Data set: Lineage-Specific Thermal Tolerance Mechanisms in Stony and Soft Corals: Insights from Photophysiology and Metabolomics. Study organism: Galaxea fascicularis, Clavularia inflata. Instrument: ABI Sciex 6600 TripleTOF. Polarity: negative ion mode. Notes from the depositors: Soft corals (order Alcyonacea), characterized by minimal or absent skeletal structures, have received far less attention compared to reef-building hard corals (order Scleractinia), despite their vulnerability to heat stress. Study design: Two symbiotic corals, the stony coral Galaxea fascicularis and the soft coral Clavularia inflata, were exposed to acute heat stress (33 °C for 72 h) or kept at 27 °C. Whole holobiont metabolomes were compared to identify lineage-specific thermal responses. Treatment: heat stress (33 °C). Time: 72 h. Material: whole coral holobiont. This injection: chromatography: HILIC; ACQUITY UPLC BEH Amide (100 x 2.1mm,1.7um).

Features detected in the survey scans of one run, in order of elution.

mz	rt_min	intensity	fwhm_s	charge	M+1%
186.078	2.35	6.8e5	6	-	-
847.562	2.35	4.8e5	3	-	-
79.030	2.36	8.8e6	19	1	6
87.020	2.36	8.5e6	63	-	-
108.020	2.36	5.2e6	101	-	-
82.030	2.36	5.1e6	91	-	-
303.233	2.36	4.5e6	7	1	25
852.614	2.36	4.4e6	5	-	-
86.008	2.36	3.0e6	98	-	-
830.583	2.36	2.9e6	7	1	47
115.051	2.36	2.5e6	52	-	-
94.960	2.36	1.7e6	5	-	-
97.041	2.36	1.6e6	42	-	-
322.094	2.36	1.4e6	5	-	-
721.518	2.36	1.4e6	5	-	-
870.624	2.36	1.1e6	27	-	-
86.001	2.36	1.1e6	4	-	-
74.025	2.36	1.1e6	54	-	-
83.506	2.36	9.5e5	3	-	-
95.071	2.36	9.3e5	3	-	-
793.594	2.36	8.6e5	5	-	-
73.041	2.36	8.4e5	40	-	-
161.036	2.36	6.6e5	4	-	-
103.017	2.36	6.4e5	27	-	-
173.058	2.36	6.3e5	8	-	-
160.052	2.36	6.1e5	21	-	-
124.015	2.36	5.6e5	6	-	-
191.021	2.36	5.4e5	17	-	-
265.047	2.36	5.4e5	11	-	-
77.015	2.36	5.4e5	17	-	-
160.106	2.36	5.3e5	9	-	-
748.529	2.37	5.4e6	4	1	40
764.561	2.37	2.9e6	6	1	64
541.266	2.37	2.7e6	10	-	-
708.509	2.37	2.1e6	5	-	-
118.041	2.37	2.1e6	81	-	-
707.502	2.37	2.1e6	5	-	-
83.395	2.37	1.9e6	5	-	-
543.281	2.37	1.2e6	9	-	-
850.610	2.37	1.1e6	5	-	-
238.012	2.37	1.1e6	12	-	-
792.593	2.37	9.6e5	7	-	-
121.052	2.37	8.1e5	35	-	-
209.058	2.37	7.3e5	30	-	-
183.042	2.37	7.0e5	35	-	-
109.016	2.37	6.2e5	4	-	-
121.041	2.37	6.2e5	10	-	-
722.516	2.38	3.2e6	5	1	50
377.246	2.38	2.7e6	3	-	-
798.589	2.38	2.6e6	3	1	68
99.009	2.38	1.8e6	47	-	-
807.566	2.38	1.6e6	3	-	-
829.569	2.38	1.5e6	5	-	-
96.057	2.38	1.0e6	38	-	-
802.552	2.38	1.0e6	3	-	-
799.533	2.38	9.2e5	13	-	-
681.487	2.38	8.7e5	4	-	-
91.845	2.38	6.6e5	3	-	-
226.072	2.38	6.5e5	7	-	-
734.517	2.38	6.4e5	5	-	-
173.047	2.38	6.3e5	7	-	-
117.029	2.38	5.3e5	6	-	-
739.515	2.39	6.7e6	4	1	65
82.041	2.39	4.5e6	65	-	-
327.233	2.39	2.6e6	4	-	-
868.603	2.39	1.7e6	3	-	-
834.564	2.39	1.7e6	5	-	-
861.584	2.39	1.6e6	4	-	-
921.561	2.39	1.5e6	4	1	51
902.612	2.39	1.4e6	6	-	-
437.339	2.39	1.1e6	8	-	-
145.052	2.39	1.0e6	83	-	-
788.522	2.39	9.4e5	5	-	-
469.294	2.39	9.4e5	19	-	-
95.402	2.39	8.6e5	3	-	-
821.580	2.39	6.4e5	5	-	-
223.074	2.39	5.8e5	4	-	-
159.103	2.40	5.8e6	17	-	-
248.080	2.40	2.6e6	5	2	28
884.601	2.40	1.8e6	4	1	65
866.632	2.40	9.5e5	8	-	-
132.057	2.40	9.0e5	43	-	-
126.020	2.40	7.1e5	22	-	-
81.046	2.40	6.2e5	11	-	-
195.042	2.40	4.8e5	11	-	-
187.026	2.40	4.8e5	13	-	-
969.522	2.41	4.4e6	5	1	64
808.587	2.41	3.4e6	3	-	-
780.522	2.41	3.0e6	5	1	53
738.544	2.41	2.2e6	7	-	-
542.270	2.41	9.4e5	11	-	-
873.623	2.41	8.4e5	5	-	-
867.588	2.41	7.9e5	3	-	-
94.030	2.41	6.9e5	13	-	-
764.524	2.42	3.9e6	5	1	43
129.019	2.42	2.5e6	7	-	-
463.284	2.42	2.3e6	22	-	-
358.177	2.42	1.6e6	5	-	-
184.063	2.42	8.7e5	41	-	-
85.029	2.44	3.0e6	26	-	-
794.569	2.44	2.2e6	5	1	42
724.529	2.44	2.0e6	4	-	-
481.293	2.44	1.5e6	17	-	-
89.024	2.44	1.0e6	49	-	-
111.009	2.44	8.9e5	77	-	-
139.015	2.44	5.9e5	11	-	-
124.040	2.44	5.9e5	7	-	-
177.041	2.45	2.0e6	9	-	-
156.057	2.45	9.1e5	44	-	-
669.499	2.45	6.0e5	3	-	-
927.511	2.45	5.9e5	11	-	-
76.970	2.45	5.3e5	7	-	-
603.285	2.45	5.3e5	3	-	-
206.021	2.45	5.2e5	7	-	-
315.197	2.46	2.4e6	9	-	-
780.556	2.46	1.1e6	3	-	-
289.181	2.46	8.4e5	25	-	-
577.242	2.46	7.5e5	6	-	-
409.308	2.46	7.5e5	5	-	-
639.379	2.46	7.2e5	8	-	-
464.286	2.46	6.5e5	8	-	-
173.118	2.46	6.0e5	6	-	-
162.049	2.46	5.5e5	5	-	-
144.020	2.46	5.0e5	8	-	-
870.623	2.47	6.2e6	5	1	56
796.587	2.47	4.6e6	4	1	63
853.609	2.47	4.6e6	5	-	-
991.570	2.47	1.6e6	9	1	46
725.512	2.47	1.4e6	3	1	53
536.308	2.47	1.1e6	14	-	-
175.051	2.47	5.4e5	7	-	-
856.603	2.48	2.5e6	5	-	-
193.087	2.48	1.1e6	15	-	-
497.325	2.48	8.1e5	9	-	-
976.562	2.48	7.6e5	4	-	-
159.043	2.48	7.1e5	36	-	-
85.008	2.48	6.5e5	9	-	-
120.032	2.48	5.8e5	11	-	-
697.043	2.48	5.8e5	5	-	-
149.047	2.48	4.9e5	9	-	-
97.030	2.49	4.7e6	14	-	-
796.513	2.49	3.7e6	4	1	66
159.030	2.49	3.1e6	13	-	-
1085.551	2.49	1.6e6	9	1	66
900.596	2.49	1.5e6	4	1	63
840.577	2.49	1.5e6	3	1	60
883.581	2.49	1.4e6	3	-	-
839.591	2.49	1.3e6	3	-	-
148.040	2.49	1.2e6	32	-	-
197.032	2.49	1.2e6	17	-	-
200.057	2.49	1.1e6	15	-	-
192.031	2.49	1.0e6	13	-	-
752.523	2.49	9.9e5	3	-	-
770.197	2.49	9.9e5	5	-	-
154.948	2.49	7.9e5	30	-	-
712.026	2.49	7.5e5	6	-	-
559.473	2.50	2.2e6	5	1	45
250.095	2.50	1.2e6	5	-	-
825.579	2.50	1.2e6	4	-	-
695.043	2.50	8.9e5	5	2	61
453.265	2.50	8.3e5	9	-	-
587.505	2.50	8.0e5	4	-	-
195.067	2.50	6.0e5	9	-	-
339.181	2.50	4.9e5	3	-	-
87.009	2.51	6.1e6	52	-	-
113.024	2.51	5.8e6	28	-	-
886.619	2.51	4.7e6	5	1	50
812.582	2.51	3.9e6	5	1	52
869.603	2.51	3.1e6	5	-	-
183.016	2.51	1.5e6	10	-	-
741.509	2.51	1.3e6	5	-	-
531.273	2.51	1.2e6	3	-	-
696.043	2.51	9.7e5	6	-	-
557.458	2.51	9.7e5	7	-	-
692.201	2.51	8.9e5	9	-	-
571.473	2.51	8.2e5	6	-	-
124.002	2.51	7.8e5	10	-	-
708.195	2.51	7.5e5	9	-	-
144.057	2.51	6.1e5	5	-	-
492.206	2.51	6.0e5	9	-	-
725.211	2.52	6.2e6	11	1	59
105.046	2.52	3.1e6	41	-	-
547.474	2.52	1.3e6	4	-	-
582.304	2.52	1.2e6	13	-	-
798.567	2.52	9.7e5	5	-	-
155.021	2.52	9.6e5	9	-	-
246.008	2.52	9.1e5	30	-	-
796.551	2.52	8.0e5	5	-	-
310.116	2.52	6.9e5	4	-	-
319.155	2.52	5.8e5	17	-	-
569.300	2.52	5.8e5	4	-	-
714.024	2.52	5.3e5	9	-	-
601.269	2.52	4.7e5	6	-	-
549.489	2.53	1.2e6	6	-	-
437.268	2.53	1.2e6	3	-	-
943.545	2.53	8.8e5	11	-	-
605.169	2.53	7.8e5	3	-	-
159.020	2.53	7.5e5	14	-	-
1019.594	2.53	7.4e5	5	-	-
787.514	2.53	7.0e5	13	-	-
561.179	2.53	6.9e5	7	-	-
954.531	2.53	6.4e5	7	-	-
561.489	2.53	5.6e5	5	-	-
173.047	2.53	5.5e5	8	-	-
275.202	2.55	6.6e6	14	1	23
342.265	2.55	3.7e6	3	-	-
283.264	2.55	3.2e6	38	1	25
521.289	2.55	2.9e6	5	1	30
168.015	2.55	2.1e6	13	-	-
810.566	2.55	1.9e6	8	1	60
172.958	2.55	1.5e6	14	-	-
734.550	2.55	1.4e6	5	-	-
865.509	2.55	1.4e6	7	1	66
195.103	2.55	1.3e6	14	-	-
824.581	2.55	1.3e6	6	-	-
863.495	2.55	1.1e6	7	-	-
449.232	2.55	1.0e6	13	-	-
858.587	2.55	9.8e5	3	-	-
873.613	2.55	9.7e5	4	-	-
867.587	2.55	9.5e5	3	-	-
519.442	2.55	9.3e5	5	-	-
281.089	2.55	8.9e5	4	-	-
907.541	2.55	8.3e5	10	-	-
161.036	2.55	8.0e5	15	-	-
768.518	2.55	7.9e5	4	-	-
172.026	2.55	4.6e5	5	-	-
929.527	2.56	8.2e6	13	1	60
89.015	2.56	7.5e6	18	-	-
667.206	2.56	6.3e6	9	1	53
627.285	2.56	5.5e6	13	1	35
637.287	2.56	2.3e6	6	1	32
989.551	2.56	1.7e6	13	1	58
607.184	2.56	1.7e6	11	1	59
551.505	2.56	1.4e6	6	-	-
783.217	2.56	1.1e6	5	1	58
713.025	2.56	9.0e5	8	-	-
839.495	2.56	8.4e5	7	-	-
759.171	2.56	8.4e5	3	-	-
565.521	2.56	7.8e5	7	-	-
650.189	2.56	7.4e5	7	-	-
761.174	2.56	6.0e5	4	-	-
146.036	2.56	5.9e5	30	-	-
111.045	2.56	5.6e5	5	-	-
203.030	2.56	5.6e5	5	-	-
185.047	2.56	5.3e5	8	-	-
563.504	2.56	5.1e5	5	-	-
337.166	2.56	4.9e5	11	-	-
199.988	2.57	3.3e6	12	-	-
415.146	2.57	2.8e6	16	-	-
521.458	2.57	2.2e6	6	1	41
186.008	2.57	2.1e6	11	-	-
185.010	2.57	2.1e6	15	-	-
535.474	2.57	2.1e6	5	1	36
780.520	2.57	2.0e6	5	1	58
311.296	2.57	1.7e6	8	-	-
166.995	2.57	1.7e6	11	-	-
115.030	2.57	1.5e6	23	-	-
142.041	2.57	1.2e6	57	-	-
533.458	2.57	1.2e6	5	-	-
117.046	2.57	8.4e5	15	-	-
577.268	2.57	7.8e5	7	-	-
297.280	2.57	7.5e5	6	-	-
219.977	2.57	7.4e5	9	-	-
509.289	2.57	7.2e5	3	-	-
194.982	2.57	7.1e5	6	-	-
160.052	2.57	6.3e5	8	-	-
944.544	2.57	6.1e5	7	-	-
677.373	2.57	6.0e5	11	-	-
148.052	2.57	5.7e5	6	-	-
321.083	2.57	5.5e5	7	-	-
673.345	2.58	5.7e6	14	1	37
141.017	2.58	5.5e6	14	-	-
537.489	2.58	4.9e6	5	1	36
523.474	2.58	4.7e6	7	1	42
236.991	2.58	3.9e6	20	1	21
129.056	2.58	3.6e6	10	-	-
1013.547	2.58	1.4e6	11	1	70
174.993	2.58	1.3e6	8	-	-
505.427	2.58	1.2e6	5	-	-
902.613	2.58	1.1e6	5	-	-
909.556	2.58	8.4e5	9	-	-
575.254	2.58	8.2e5	5	-	-
187.010	2.58	7.4e5	8	-	-
202.988	2.58	7.1e5	9	-	-
1038.542	2.58	7.1e5	9	-	-
93.046	2.58	5.1e5	4	-	-
171.103	2.59	4.5e6	7	-	-
240.028	2.59	3.2e6	11	-	-
182.049	2.59	2.7e6	5	-	-
493.427	2.59	2.6e6	5	1	29
507.442	2.59	2.6e6	5	1	31
225.055	2.59	1.7e6	4	-	-
328.249	2.59	1.3e6	3	-	-
1009.591	2.59	1.2e6	3	1	93
671.329	2.59	1.1e6	8	-	-
103.004	2.59	8.1e5	13	-	-
467.242	2.59	6.3e5	6	-	-
579.283	2.59	5.1e5	6	-	-
509.458	2.60	7.0e6	4	1	38
397.135	2.60	6.8e6	15	1	17
254.071	2.60	6.7e6	4	1	11
495.443	2.60	4.3e6	5	1	36
194.050	2.60	3.8e6	4	-	-
96.960	2.60	3.5e6	5	-	-
798.528	2.60	3.2e6	12	1	42
237.055	2.60	3.2e6	4	-	-
242.071	2.60	2.3e6	5	-	-
467.411	2.60	2.0e6	4	-	-
483.274	2.60	1.9e6	5	-	-
655.334	2.60	1.7e6	15	1	41
1001.566	2.60	1.6e6	18	1	41
479.411	2.60	1.5e6	5	-	-
1039.552	2.60	1.4e6	9	1	81
304.130	2.60	1.4e6	9	-	-
242.025	2.60	1.1e6	7	-	-
359.015	2.60	1.1e6	7	-	-
141.031	2.60	9.1e5	5	-	-
74.004	2.60	8.8e5	15	-	-
911.572	2.60	7.1e5	8	-	-
136.023	2.60	6.9e5	17	-	-
416.149	2.60	6.5e5	9	-	-
144.057	2.60	6.2e5	5	-	-
406.281	2.60	5.5e5	3	-	-
481.258	2.61	8.7e6	3	1	20
695.441	2.61	7.7e6	3	1	37
1017.578	2.61	3.9e6	12	-	-
681.350	2.61	1.6e6	11	-	-
1045.564	2.61	1.3e6	4	1	79
653.318	2.61	6.7e5	14	-	-
987.604	2.61	6.1e5	3	-	-
158.036	2.61	5.2e5	5	-	-
462.299	2.62	4.6e6	13	1	31
481.427	2.62	4.5e6	5	1	36
983.574	2.62	4.3e6	4	1	53
218.026	2.62	9.7e5	4	-	-
759.337	2.62	9.7e5	11	-	-
232.023	2.62	9.4e5	5	-	-
583.316	2.62	9.2e5	15	-	-
379.124	2.62	7.3e5	5	-	-
169.087	2.62	6.8e5	10	-	-
1023.573	2.63	4.2e6	3	1	48
192.959	2.63	4.1e6	6	-	-
1015.564	2.63	3.8e6	13	1	60
178.978	2.63	2.2e6	7	-	-
828.576	2.63	1.8e6	6	1	55
733.322	2.63	1.5e6	6	-	-
194.956	2.63	1.3e6	7	-	-
800.543	2.63	1.3e6	7	-	-
172.063	2.63	1.3e6	91	-	-
1037.539	2.63	1.0e6	11	-	-
258.008	2.63	8.7e5	15	-	-
106.396	2.63	5.8e5	7	-	-
831.587	2.63	5.1e5	3	-	-
106.041	2.64	7.7e6	10	-	-
176.981	2.64	4.9e6	5	-	-
230.026	2.64	3.5e6	6	-	-
581.300	2.64	3.2e6	13	-	-
878.569	2.64	2.3e6	5	-	-
1015.499	2.64	2.1e6	5	-	-
381.192	2.64	1.3e6	11	-	-
110.281	2.66	6.2e6	3	-	-
107.502	2.66	2.2e6	6	-	-
1049.476	2.66	2.2e6	4	1	61
665.394	2.66	2.1e6	3	-	-
1018.589	2.66	2.0e6	17	-	-
110.167	2.66	1.7e6	5	-	-
1013.486	2.66	1.6e6	3	-	-
159.966	2.66	1.6e6	8	-	-
110.505	2.67	7.1e6	4	-	-
521.289	2.67	4.5e6	3	1	28
110.616	2.67	2.8e6	3	-	-
549.228	2.67	2.7e6	5	1	38
1051.485	2.67	2.5e6	5	-	-
1053.489	2.67	1.9e6	3	-	-
711.337	2.67	1.3e6	5	-	-
103.030	2.67	9.5e5	22	-	-
440.338	2.67	9.1e5	7	-	-
193.000	2.67	7.7e5	18	-	-
107.279	2.68	6.7e6	3	3	21
107.390	2.68	4.1e6	2	-	-
575.227	2.68	4.0e6	4	1	38
107.614	2.68	3.7e6	5	3	28
571.280	2.68	2.8e6	4	-	-
367.213	2.68	2.7e6	9	-	-
687.338	2.68	2.0e6	9	-	-
984.518	2.68	1.6e6	16	-	-
689.336	2.68	9.5e5	7	-	-
181.000	2.68	9.3e5	22	-	-
234.016	2.68	9.2e5	8	-	-
639.379	2.69	3.8e6	3	-	-
213.017	2.69	3.7e6	22	-	-
197.808	2.69	3.2e6	9	-	-
135.895	2.69	2.7e6	13	-	-
1025.469	2.69	2.1e6	3	-	-
243.992	2.69	1.6e6	6	-	-
556.259	2.69	1.3e6	4	-	-
174.043	2.69	1.2e6	13	-	-
165.031	2.69	1.2e6	13	-	-
123.902	2.69	9.7e5	6	-	-
411.084	2.69	9.4e5	4	-	-
